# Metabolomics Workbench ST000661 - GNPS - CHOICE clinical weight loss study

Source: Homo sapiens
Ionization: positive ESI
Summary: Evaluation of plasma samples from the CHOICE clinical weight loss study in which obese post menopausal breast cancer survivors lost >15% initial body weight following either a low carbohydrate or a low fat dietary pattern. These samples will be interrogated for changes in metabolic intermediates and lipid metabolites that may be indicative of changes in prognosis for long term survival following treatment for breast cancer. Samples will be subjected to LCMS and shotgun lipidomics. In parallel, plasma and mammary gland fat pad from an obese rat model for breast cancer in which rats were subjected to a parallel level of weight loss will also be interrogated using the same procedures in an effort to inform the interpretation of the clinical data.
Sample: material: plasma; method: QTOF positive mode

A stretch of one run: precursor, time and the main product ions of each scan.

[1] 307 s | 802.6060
high (over 30%) | 184.0729; 608.4655; 784.5782
mid (10 to 30%) | 697.5275
low (up to 10%) | 86.0969; 277.1774; 444.2234; 503.2948; 619.4709; 638.4785; 742.5025; 784.6378

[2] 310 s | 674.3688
high (over 30%) | 616.1779
mid (10 to 30%) | 184.0733; 614.1800
low (up to 10%) | 557.1580

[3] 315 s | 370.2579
high (over 30%) | 162.9482; 370.2580
mid (10 to 30%) | 118.9220; 262.2524; 361.2510
low (up to 10%) | 180.9576; 222.0201; 262.2707

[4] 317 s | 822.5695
high (over 30%) | 822.5616
mid (10 to 30%) | 184.0719
low (up to 10%) | 304.0204; 586.3254; 639.5036; 719.4255; 724.5364; 740.5082; 804.5520; 804.5889

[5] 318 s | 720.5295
high (over 30%) | 720.5333
mid (10 to 30%) | 500.4825
low (up to 10%) | 184.0737; 208.0160; 262.2539; 361.2740; 461.7886; 518.4900; 518.5250; 636.4416; 650.4210; 680.4276; 691.0012; 718.2414

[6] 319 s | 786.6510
high (over 30%) | 184.0722; 786.6440
mid (10 to 30%) | 728.5306
low (up to 10%) | 86.0980; 185.0843; 198.0810; 198.0910; 198.1069; 219.1698; 490.3593; 677.4861; 726.4760; 727.4163; 768.5406

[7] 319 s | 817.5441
high (over 30%) | 219.1740; 817.5404
mid (10 to 30%) | 195.0363; 564.3434; 688.4048; 720.5346
low (up to 10%) | 217.1593; 346.1746; 623.3444; 632.3278; 690.9991; 744.4495; 758.4217; 782.5126

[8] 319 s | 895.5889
high (over 30%) | 701.5583
mid (10 to 30%) | 184.0725; 895.5874

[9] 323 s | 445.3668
high (over 30%) | 341.0237; 445.3606
mid (10 to 30%) | 139.0696; 195.0393; 307.3028; 343.2865; 428.3535; 429.0983
low (up to 10%) | 116.9645; 217.1253; 428.3658

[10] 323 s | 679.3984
high (over 30%) | 679.3955
mid (10 to 30%) | 59.0648; 184.0730; 621.3378
low (up to 10%) | 185.0747; 186.0768

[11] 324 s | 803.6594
high (over 30%) | 184.0730; 803.6625
mid (10 to 30%) | 620.4682; 744.4632
low (up to 10%) | 146.9825; 185.0777; 429.3716; 598.4819; 619.4619; 619.4785; 743.4514; 778.5374; 785.5881; 786.5070

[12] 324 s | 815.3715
high (over 30%) | 195.0359; 427.0079; 603.0294; 621.0412; 797.0552
mid (10 to 30%) | 580.3434; 803.5274
low (up to 10%) | 116.9697; 324.9071; 389.1872; 618.4554; 797.0895; 798.5070; 804.5454

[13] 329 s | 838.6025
high (over 30%) | 780.5513
mid (10 to 30%) | 184.0733; 741.0161; 741.5312

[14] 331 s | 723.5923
high (over 30%) | 184.0732; 540.4727; 664.4644; 723.5870
mid (10 to 30%) | 185.0770
low (up to 10%) | 125.0012; 146.9820; 186.0771; 500.4946

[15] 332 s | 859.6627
high (over 30%) | 859.6652
mid (10 to 30%) | 184.0726
low (up to 10%) | 104.1065; 527.3395; 762.0185; 762.5131; 762.5464; 777.5135; 777.5431; 799.4831; 799.5127; 856.9747

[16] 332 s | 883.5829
high (over 30%) | 184.0731; 689.5596; 883.5771
mid (10 to 30%) | 786.5186
low (up to 10%) | 476.3241; 689.4963; 823.4810; 823.5430; 853.5322

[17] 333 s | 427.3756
high (over 30%) | 165.0922; 185.1170; 427.3747
mid (10 to 30%) | 139.1139; 232.9836; 343.2032; 344.1981; 405.2409
low (up to 10%) | 71.0874; 121.1027; 371.1746

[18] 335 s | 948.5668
high (over 30%) | 754.5366; 948.5642
mid (10 to 30%) | 184.0739

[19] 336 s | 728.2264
high (over 30%) | 184.0750
mid (10 to 30%) | 125.0004
low (up to 10%) | 703.5787

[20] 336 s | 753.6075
high (over 30%) | 184.0730; 570.4606; 694.4535
mid (10 to 30%) | 146.9820; 548.4745; 569.4552; 693.4457
low (up to 10%) | 466.2464; 547.4741; 751.1192; 751.1525

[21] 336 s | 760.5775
high (over 30%) | 184.0739; 760.5804
mid (10 to 30%) | 522.3735
low (up to 10%) | 124.9991; 184.0980; 185.0785; 282.0556; 570.4456; 571.4771; 702.5549; 753.5275

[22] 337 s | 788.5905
high (over 30%) | 730.5363
mid (10 to 30%) | 184.0730; 788.5896

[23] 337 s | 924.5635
high (over 30%) | 730.5373
mid (10 to 30%) | 184.0732; 924.5702

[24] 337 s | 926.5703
high (over 30%) | 731.5463; 732.5475; 926.5704
mid (10 to 30%) | 184.0740
low (up to 10%) | 185.0763; 648.3468; 730.5249; 730.5363; 731.6195; 806.4965

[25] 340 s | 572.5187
high (over 30%) | 429.3712; 554.5195; 572.5247
mid (10 to 30%) | 282.2783; 447.3889; 526.4270
low (up to 10%) | 165.0896; 264.2675; 265.2559; 300.2893; 318.3077; 536.5107; 554.4296; 570.7249

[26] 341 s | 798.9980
high (over 30%) | 184.0747; 219.1740; 605.0656

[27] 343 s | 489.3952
high (over 30%) | 429.3692; 489.3917
mid (10 to 30%) | 131.0871; 149.0948; 165.0887; 177.0931
low (up to 10%) | 119.1003; 205.1223; 215.1359; 331.2618; 373.3083; 401.3910; 411.3591; 429.3906

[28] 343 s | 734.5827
high (over 30%) | 184.0743; 572.5288
mid (10 to 30%) | 300.2850; 554.5206; 734.5870
low (up to 10%) | 240.1128

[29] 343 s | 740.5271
high (over 30%) | 557.5086; 740.5239
mid (10 to 30%) | 184.0717; 557.4562; 599.4928; 681.4872; 681.5189
low (up to 10%) | 124.9968; 146.9829; 185.0779; 535.4740; 557.4402; 704.5845

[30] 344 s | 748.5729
high (over 30%) | 184.0747; 185.0745; 496.3448; 748.5727

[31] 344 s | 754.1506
high (over 30%) | 125.0000; 184.0738; 703.5664
mid (10 to 30%) | 184.0899; 543.4946

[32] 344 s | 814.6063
high (over 30%) | 756.5532
mid (10 to 30%) | 184.0730; 631.4704; 755.4620
low (up to 10%) | 811.9525

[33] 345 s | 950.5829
high (over 30%) | 756.5525
mid (10 to 30%) | 184.0731; 950.5799

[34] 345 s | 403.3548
high (over 30%) | 109.0685; 137.0607; 385.3647; 403.3538
mid (10 to 30%) | 345.3192
low (up to 10%) | 57.0726; 135.0815; 139.0727; 151.0812

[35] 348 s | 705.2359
high (over 30%) | 184.0733
mid (10 to 30%) | 185.0762
low (up to 10%) | 86.0979; 125.0004; 686.5692

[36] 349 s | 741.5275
high (over 30%) | 741.5348
mid (10 to 30%) | 184.0722; 682.4528
low (up to 10%) | 162.9519; 444.2126; 503.2993; 682.4828

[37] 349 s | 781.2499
high (over 30%) | 184.0734
low (up to 10%) | 86.0981; 124.9998; 185.0761; 778.0729

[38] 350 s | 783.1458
high (over 30%) | 184.0732
low (up to 10%) | 86.0987; 125.0001; 185.0760; 186.0775; 780.0755

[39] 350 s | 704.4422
high (over 30%) | 184.0738
mid (10 to 30%) | 185.0764
low (up to 10%) | 125.0005; 686.5663

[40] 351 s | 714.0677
high (over 30%) | 184.0724; 707.5349
low (up to 10%) | 185.0731

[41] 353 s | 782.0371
high (over 30%) | 184.0728
mid (10 to 30%) | 185.0759
low (up to 10%) | 86.0985; 125.0006

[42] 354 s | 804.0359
high (over 30%) | 184.0733; 782.5692
mid (10 to 30%) | 125.0015; 620.4725; 745.5568
low (up to 10%) | 185.0795; 599.4709; 621.4804; 744.4551; 745.4842; 745.5789; 783.5703; 783.5880; 784.5732

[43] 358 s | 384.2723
high (over 30%) | 162.9468; 375.2644; 384.2732
mid (10 to 30%) | 118.9241
low (up to 10%) | 55.0576; 60.0875; 136.9317; 180.9572; 184.0788; 222.0197; 240.0291; 262.2516; 264.2707; 375.2923

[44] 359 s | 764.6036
high (over 30%) | 184.0739; 623.5028
mid (10 to 30%) | 706.5384
low (up to 10%) | 125.0012; 337.2744; 526.3292; 579.5480

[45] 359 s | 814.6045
high (over 30%) | 184.0732; 756.5555
mid (10 to 30%) | 673.5193
low (up to 10%) | 86.0976; 124.9991; 550.3427; 631.4669; 755.4742; 811.9956

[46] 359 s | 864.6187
high (over 30%) | 806.5727
mid (10 to 30%) | 184.0734; 864.6177

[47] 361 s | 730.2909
high (over 30%) | 184.0735
low (up to 10%) | 124.9997; 185.0771; 528.5226; 711.5759; 728.2963

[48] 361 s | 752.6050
high (over 30%) | 184.0728; 569.5087; 693.5008
mid (10 to 30%) | 568.4979; 692.5049
low (up to 10%) | 124.9980; 146.9826; 623.4927; 693.4776

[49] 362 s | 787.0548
high (over 30%) | 787.0624
low (up to 10%) | 184.0723; 185.0738; 186.0836; 478.3285; 658.9349; 708.5026; 757.5198

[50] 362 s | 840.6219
high (over 30%) | 782.5688
mid (10 to 30%) | 184.0727; 645.4877
low (up to 10%) | 627.5485; 769.4763; 828.5546; 837.9443

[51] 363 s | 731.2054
high (over 30%) | 184.0739
mid (10 to 30%) | 185.0758
low (up to 10%) | 125.0009; 712.5858

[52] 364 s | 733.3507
high (over 30%) | 184.0740
mid (10 to 30%) | 185.0766
low (up to 10%) | 125.0009; 731.2269

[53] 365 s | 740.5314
high (over 30%) | 184.0733; 599.5016
low (up to 10%) | 124.9991; 478.3288

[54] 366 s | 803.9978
high (over 30%) | 184.0736
mid (10 to 30%) | 184.0880; 185.0782; 801.0824
low (up to 10%) | 125.0017; 783.5880

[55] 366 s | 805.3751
high (over 30%) | 184.0747
mid (10 to 30%) | 124.9996
low (up to 10%) | 386.1948; 462.3268; 785.5833

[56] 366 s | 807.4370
high (over 30%) | 184.0737
mid (10 to 30%) | 185.0761
low (up to 10%) | 86.0986; 125.0007; 805.0079

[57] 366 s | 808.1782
high (over 30%) | 184.0738
mid (10 to 30%) | 185.0760
low (up to 10%) | 86.0986; 125.0003; 805.0169

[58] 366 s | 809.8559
high (over 30%) | 184.0739; 185.0766
mid (10 to 30%) | 186.0781
low (up to 10%) | 125.0003; 187.0812; 807.0095

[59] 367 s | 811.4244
high (over 30%) | 184.0724; 185.0778
mid (10 to 30%) | 186.0789
low (up to 10%) | 86.0986; 125.0005; 126.9999; 187.0843; 187.0983; 616.1725; 617.1778; 617.2023; 807.5693; 808.0223

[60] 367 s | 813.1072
high (over 30%) | 184.0720; 184.0784; 186.0738
mid (10 to 30%) | 214.0831

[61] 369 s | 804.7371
high (over 30%) | 621.4843; 745.4767
mid (10 to 30%) | 184.0737; 782.5662
low (up to 10%) | 146.9822; 313.2748; 489.2375; 599.5004; 802.0065

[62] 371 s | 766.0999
high (over 30%) | 184.0735; 758.5684
mid (10 to 30%) | 125.0002; 496.3407; 502.3332
low (up to 10%) | 86.0955; 166.0618; 478.3400; 575.5085; 624.5044; 624.5250

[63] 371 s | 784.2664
high (over 30%) | 184.0733
mid (10 to 30%) | 185.0764
low (up to 10%) | 86.0990; 125.0001

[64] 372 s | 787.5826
high (over 30%) | 787.5853
mid (10 to 30%) | 184.0743
low (up to 10%) | 185.0778; 186.0811; 187.0794

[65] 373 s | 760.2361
high (over 30%) | 184.0744
mid (10 to 30%) | 185.0772
low (up to 10%) | 86.0994; 125.0014

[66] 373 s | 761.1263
high (over 30%) | 184.0741; 185.0772
mid (10 to 30%) | 186.0788
low (up to 10%) | 86.0989; 125.0011; 758.1582

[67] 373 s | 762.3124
high (over 30%) | 184.0739; 185.0769; 186.0777
low (up to 10%) | 86.1002; 124.9991; 187.0823; 758.5513; 759.2003; 759.5771; 760.5807

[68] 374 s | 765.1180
high (over 30%) | 623.5013
mid (10 to 30%) | 624.5034

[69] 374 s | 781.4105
high (over 30%) | 184.0737; 598.4888; 722.4810
mid (10 to 30%) | 146.9816; 576.5070; 721.4747
low (up to 10%) | 575.4948; 597.4893; 623.5063; 721.5236; 759.5979; 760.5511; 761.5613

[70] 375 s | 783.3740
high (over 30%) | 184.0739
low (up to 10%) | 125.0008; 185.0772; 781.0964

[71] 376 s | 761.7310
high (over 30%) | 184.0738; 185.0767; 186.0780
low (up to 10%) | 125.0009; 187.0809; 759.1617

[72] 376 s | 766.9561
high (over 30%) | 184.0732; 625.5087
mid (10 to 30%) | 624.5065; 758.5645
low (up to 10%) | 125.0004; 185.0759; 186.0771; 623.4983; 623.5291; 764.1415

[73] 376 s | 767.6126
high (over 30%) | 184.0731; 626.5128
mid (10 to 30%) | 185.0772; 624.5109; 625.5112; 758.5656; 759.5718
low (up to 10%) | 125.0014; 765.1171

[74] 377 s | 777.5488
high (over 30%) | 777.5390
mid (10 to 30%) | 478.3311; 502.3295
low (up to 10%) | 86.0983; 184.0741; 478.2546; 572.5185; 575.5255; 636.5056; 636.5246; 649.4286; 649.4427; 718.4865

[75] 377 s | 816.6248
high (over 30%) | 184.0735; 758.5687; 808.5830
low (up to 10%) | 125.0019; 504.3493; 522.3528

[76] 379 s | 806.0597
high (over 30%) | 184.0735; 785.5887
mid (10 to 30%) | 185.0740; 623.5202; 746.4769; 784.5770; 786.6003; 806.0693
low (up to 10%) | 124.9995; 622.4901; 747.4782; 747.5796; 784.6096

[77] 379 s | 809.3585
high (over 30%) | 184.0735
low (up to 10%) | 86.0985; 125.0005; 185.0764; 807.0024

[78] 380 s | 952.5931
high (over 30%) | 758.5670
mid (10 to 30%) | 184.0734; 952.6000

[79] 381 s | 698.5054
high (over 30%) | 337.2754; 364.2575; 698.5101
mid (10 to 30%) | 335.2434; 335.2629; 362.2476
low (up to 10%) | 67.0554; 133.1026

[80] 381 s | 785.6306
high (over 30%) | 184.0727; 185.0751
mid (10 to 30%) | 783.0985
low (up to 10%) | 86.0978; 124.9994

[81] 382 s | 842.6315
high (over 30%) | 784.5813; 842.6246
mid (10 to 30%) | 184.0722
low (up to 10%) | 659.4943; 783.4925

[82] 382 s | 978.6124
high (over 30%) | 784.5854
mid (10 to 30%) | 184.0721; 978.6106

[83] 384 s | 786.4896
high (over 30%) | 184.0730
mid (10 to 30%) | 185.0756; 186.0770
low (up to 10%) | 125.0001; 784.0995

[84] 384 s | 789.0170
high (over 30%) | 184.0734; 185.0762; 186.0778
mid (10 to 30%) | 786.5955
low (up to 10%) | 98.9853; 124.9989; 187.0799; 603.5360

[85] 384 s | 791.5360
high (over 30%) | 184.0724; 650.5206
mid (10 to 30%) | 185.0759
low (up to 10%) | 124.9988; 550.3304; 551.3378; 649.5133

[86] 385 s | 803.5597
high (over 30%) | 803.5605
mid (10 to 30%) | 528.3419
low (up to 10%) | 184.0730; 478.3198; 478.3338; 502.3267; 503.3057; 504.3392; 601.5184; 650.4255; 675.4407; 763.4651; 785.6587; 801.0359

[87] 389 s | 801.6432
high (over 30%) | 184.0734; 743.5747; 801.6422
low (up to 10%) | 124.9988; 185.0713; 186.0772; 219.1741; 463.3289; 741.2498; 742.5869; 783.6212; 783.6491; 784.5813

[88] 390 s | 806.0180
high (over 30%) | 184.0728; 785.5836
mid (10 to 30%) | 784.5912
low (up to 10%) | 185.0754

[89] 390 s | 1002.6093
high (over 30%) | 808.5846
mid (10 to 30%) | 184.0735; 1002.6130
low (up to 10%) | 807.6175

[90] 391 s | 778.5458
high (over 30%) | 637.5164; 778.5428
mid (10 to 30%) | 579.5354
low (up to 10%) | 184.0749; 327.2928; 385.2702

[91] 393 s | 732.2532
high (over 30%) | 184.0732
low (up to 10%) | 125.0014; 185.0780; 713.5865; 729.2842
